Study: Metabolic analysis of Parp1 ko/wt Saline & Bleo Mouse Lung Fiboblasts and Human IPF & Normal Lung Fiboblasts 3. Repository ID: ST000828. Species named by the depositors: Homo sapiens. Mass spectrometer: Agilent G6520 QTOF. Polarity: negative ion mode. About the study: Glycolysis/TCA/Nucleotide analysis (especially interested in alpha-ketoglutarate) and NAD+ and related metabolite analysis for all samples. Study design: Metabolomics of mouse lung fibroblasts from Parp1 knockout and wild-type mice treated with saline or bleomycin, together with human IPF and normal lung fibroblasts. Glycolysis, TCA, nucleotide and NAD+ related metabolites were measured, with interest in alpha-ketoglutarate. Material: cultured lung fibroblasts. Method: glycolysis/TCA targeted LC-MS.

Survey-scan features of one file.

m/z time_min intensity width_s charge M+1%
818.589 1.99 1.0e5 16 1 48
868.609 1.99 3.6e4 6 - -
844.608 1.99 2.8e4 18 1 52
770.532 1.99 8.1e3 17 - -
892.605 1.99 7.7e3 18 1 60
804.589 1.99 6.9e3 18 1 50
718.540 1.99 5.3e3 16 1 49
894.619 1.99 5.0e3 18 1 54
850.597 1.99 4.4e3 17 1 51
846.624 2.01 1.6e4 19 1 57
778.571 2.01 1.1e4 19 1 51
738.513 2.02 8.0e3 14 1 57
766.531 2.04 3.2e4 19 1 44
746.512 2.04 1.8e4 13 1 58
748.527 2.04 1.7e4 13 1 50
725.533 2.04 9.5e3 24 - -
772.533 2.04 5.3e3 16 1 60
679.547 2.06 4.6e4 21 - -
651.519 2.06 4.3e4 20 1 45
675.517 2.06 3.5e4 23 1 50
701.536 2.06 3.2e4 22 - -
722.512 2.06 2.4e4 13 1 56
750.541 2.06 1.7e4 13 1 50
776.566 2.06 1.1e4 18 1 61
659.523 2.06 6.2e3 22 1 51
601.471 2.06 5.8e3 20 - -
742.536 2.06 5.3e3 13 1 53
703.551 2.07 1.3e5 21 - -
653.534 2.07 8.3e4 20 1 46
627.516 2.07 3.7e4 19 1 46
625.507 2.07 3.2e4 19 1 43
677.531 2.07 2.8e4 21 - -
871.689 2.07 2.4e4 16 1 49
702.575 2.07 1.9e4 23 - -
700.543 2.07 1.7e4 20 - -
595.512 2.07 1.6e4 24 - -
729.566 2.07 1.1e4 22 1 55
774.545 2.07 8.9e3 13 1 55
716.530 2.07 7.0e3 18 - -
867.612 2.07 7.0e3 16 - -
789.585 2.07 5.8e3 12 - -
734.537 2.07 5.4e3 24 1 50
649.500 2.07 5.3e3 23 - -
657.522 2.07 5.3e3 23 - -
623.522 2.07 4.9e3 13 - -
814.585 2.07 4.1e3 8 - -
744.554 2.07 4.1e3 16 1 61
596.525 2.09 2.6e5 18 1 39
758.577 2.09 4.5e4 14 1 52
610.540 2.09 3.9e4 18 1 43
869.668 2.09 2.4e4 13 1 63
624.554 2.09 1.5e4 18 - -
692.620 2.09 1.0e4 22 1 56
650.568 2.09 7.5e3 22 - -
582.511 2.09 6.5e3 24 1 43
726.556 2.09 6.1e3 20 - -
687.554 2.09 5.7e3 22 1 57
732.613 2.09 5.6e3 15 1 51
618.580 2.09 5.0e3 22 - -
724.641 2.09 4.7e3 17 - -
786.602 2.09 4.3e3 12 1 62
706.634 2.11 2.4e5 21 1 45
704.611 2.11 1.6e5 22 1 48
678.590 2.11 2.5e4 20 - -
599.528 2.11 1.6e4 18 - -
534.488 2.11 9.8e3 23 1 36
622.540 2.11 8.9e3 23 - -
714.543 2.11 6.0e3 15 1 62
465.320 2.11 5.5e3 26 - -
782.648 2.11 5.2e3 18 1 52
734.657 2.11 4.3e3 22 1 51
694.629 2.11 4.2e3 21 - -
796.593 2.11 4.1e3 9 - -
536.503 2.12 5.0e4 22 1 40
594.509 2.12 3.9e4 24 - -
698.556 2.12 3.2e4 19 - -
808.665 2.12 2.2e4 18 1 53
727.552 2.12 1.3e4 22 1 53
806.634 2.12 6.1e3 15 1 50
646.612 2.14 4.7e4 21 1 48
415.304 2.14 3.4e4 26 1 25
644.596 2.14 3.0e4 22 1 45
389.289 2.14 2.8e4 27 1 25
699.534 2.14 2.8e4 21 - -
281.248 2.14 1.5e4 22 1 21
417.319 2.14 1.2e4 26 1 27
731.581 2.14 7.7e3 21 - -
673.500 2.14 5.9e3 20 - -
279.232 2.14 5.8e3 23 - -
827.620 2.14 4.8e3 17 1 67
59.014 2.16 4.2e4 27 - -
255.232 2.16 2.5e4 26 1 20
438.292 2.16 9.6e3 27 - -
550.516 2.16 8.6e3 22 1 43
285.222 2.16 7.0e3 23 - -
439.301 2.16 6.3e3 26 - -
463.304 2.16 6.0e3 27 - -
253.216 2.16 4.5e3 24 1 23
461.290 2.24 1.1e4 27 - -
303.232 2.24 7.7e3 24 - -
437.289 2.26 3.1e4 27 - -
413.287 2.26 1.2e4 24 - -
429.371 2.29 6.9e3 23 1 36
473.217 2.31 1.2e4 22 1 32
174.016 2.31 4.6e3 22 - -
445.185 2.34 2.8e4 21 1 28
193.071 2.34 8.6e3 21 - -
165.040 2.36 1.1e4 17 1 17
223.027 2.36 1.1e4 16 - -
405.227 2.36 7.0e3 21 1 30
239.059 2.37 1.6e4 14 1 22
253.092 2.37 1.4e4 19 1 15
313.078 2.37 1.0e4 15 1 30
123.044 2.39 4.8e4 13 1 10
121.030 2.39 2.3e4 13 1 10
199.075 2.39 8.5e3 18 1 17
229.083 2.41 1.5e4 17 - -
682.587 2.44 1.3e5 11 1 43
680.572 2.44 7.5e4 13 1 50
570.464 2.44 2.0e4 12 1 39
654.554 2.44 1.6e4 9 - -
215.032 2.44 1.2e4 16 1 10
656.556 2.44 9.4e3 13 - -
600.509 2.44 8.4e3 14 - -
421.141 2.44 5.7e3 13 1 26
668.575 2.44 4.8e3 12 1 44
365.245 2.44 4.6e3 13 1 25
586.495 2.46 1.9e4 12 - -
629.490 2.46 1.7e4 15 1 43
657.531 2.46 7.1e3 15 - -
601.477 2.46 6.2e3 14 - -
603.474 2.47 9.0e3 12 1 43
602.500 2.47 4.2e3 9 - -
572.480 2.49 1.4e5 11 1 37
229.049 2.49 1.1e4 5 - -
588.492 2.49 9.1e3 11 1 38
391.261 2.49 6.4e3 13 1 25
231.045 2.49 4.4e3 12 - -
587.498 2.51 8.0e3 11 - -
479.219 2.52 3.6e4 12 1 29
119.036 2.56 2.5e5 23 1 6
581.957 2.56 4.2e3 19 - -
248.972 2.57 4.0e3 11 - -
940.000 2.59 2.2e4 18 1 21
855.976 2.59 1.5e4 20 1 22
955.972 2.61 4.9e5 21 1 20
996.011 2.61 2.5e5 25 1 21
966.996 2.61 2.0e4 30 1 21
727.992 2.61 1.9e4 21 1 16
982.993 2.61 1.8e4 26 1 22
769.530 2.61 1.4e4 13 - -
530.300 2.61 1.3e4 6 1 32
896.015 2.61 8.3e3 20 1 20
827.986 2.61 6.1e3 27 1 21
153.055 2.62 2.2e4 12 1 10
409.310 2.62 1.5e4 6 1 33
554.344 2.64 4.5e4 7 1 29
259.097 2.64 2.9e4 11 1 17
229.086 2.64 2.9e4 7 1 18
596.524 2.64 1.6e4 6 1 42
582.375 2.64 1.3e4 7 1 35
706.633 2.64 1.2e4 10 1 49
704.614 2.64 9.0e3 8 1 55
580.359 2.64 5.0e3 5 1 35
552.329 2.64 4.6e3 7 1 31
818.583 2.66 1.8e4 8 1 49
816.564 2.66 1.4e4 7 1 49
800.557 2.66 1.1e4 10 1 48
798.545 2.66 7.7e3 12 1 53
814.540 2.66 6.6e3 8 1 46
844.605 2.66 5.2e3 6 - -
868.609 2.66 4.1e3 9 - -
790.540 2.67 2.9e5 13 1 47
772.528 2.67 2.7e5 11 1 47
788.523 2.67 1.4e5 11 1 49
792.556 2.67 1.4e5 15 1 40
770.520 2.67 2.5e4 12 1 54
761.558 2.67 1.8e4 5 - -
786.510 2.67 1.7e4 11 1 48
802.571 2.67 1.4e4 14 1 47
774.543 2.69 3.1e5 13 1 46
776.556 2.69 1.4e5 15 1 41
760.519 2.69 2.5e4 14 - -
796.570 2.69 8.7e3 19 - -
746.513 2.71 8.1e5 15 1 47
794.567 2.71 5.6e4 22 - -
778.570 2.71 5.1e4 21 1 42
327.232 2.71 4.3e3 16 1 28
748.527 2.72 5.7e5 16 1 43
762.509 2.72 3.0e5 15 1 46
764.523 2.72 2.1e5 16 1 42
766.538 2.77 4.0e5 18 1 46
750.543 2.77 3.8e5 18 1 43
734.513 2.77 8.1e3 18 - -
303.232 2.77 6.2e3 18 1 25
732.501 2.77 4.0e3 17 - -
722.513 2.79 8.4e5 16 1 45
738.507 2.79 2.1e5 15 1 44
720.496 2.79 5.3e4 15 1 47
736.512 2.79 3.5e4 17 1 48
